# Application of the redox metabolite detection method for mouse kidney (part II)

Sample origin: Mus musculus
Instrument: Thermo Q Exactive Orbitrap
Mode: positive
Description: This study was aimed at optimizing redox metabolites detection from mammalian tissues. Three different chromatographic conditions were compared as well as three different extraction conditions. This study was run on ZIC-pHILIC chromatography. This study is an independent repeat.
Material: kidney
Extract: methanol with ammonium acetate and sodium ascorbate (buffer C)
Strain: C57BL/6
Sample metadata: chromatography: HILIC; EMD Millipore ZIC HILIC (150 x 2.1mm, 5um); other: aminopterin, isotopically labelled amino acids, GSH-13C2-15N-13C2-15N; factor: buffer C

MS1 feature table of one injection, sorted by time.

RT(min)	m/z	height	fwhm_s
9.65	288.105	2.3e5	12
9.65	226.038	2.2e5	12
9.65	379.238	2.2e5	96
9.65	568.185	1.7e5	10
9.65	172.072	1.4e5	24
9.65	564.212	1.3e5	6
9.65	306.166	8.9e4	13
9.67	393.039	6.6e5	12
9.67	152.049	5.6e5	15
9.67	562.095	5.2e5	9
9.67	347.085	3.9e5	9
9.67	194.085	3.3e5	34
9.67	176.055	3.1e5	19
9.67	806.568	1.9e5	19
9.67	500.118	1.8e5	10
9.67	409.014	1.5e5	7
9.67	427.219	1.5e5	7
9.67	282.221	1.2e5	22
9.67	151.112	8.5e4	16
9.70	331.111	7.4e5	13
9.70	154.074	6.0e5	15
9.70	101.035	5.7e5	18
9.70	329.149	5.1e5	18
9.70	118.056	4.9e5	7
9.70	131.034	4.5e5	13
9.70	118.065	3.7e5	19
9.70	161.128	2.0e5	16
9.70	426.183	1.9e5	6
9.70	220.081	1.8e5	18
9.70	351.033	1.6e5	9
9.70	236.222	1.2e5	25
9.72	119.058	7.1e5	21
9.72	254.019	7.0e5	13
9.72	333.117	6.9e5	12
9.72	262.103	4.9e5	13
9.72	148.014	4.8e5	9
9.72	734.569	4.7e5	29
9.72	320.037	4.5e5	15
9.72	311.160	4.2e5	12
9.72	222.079	4.0e5	13
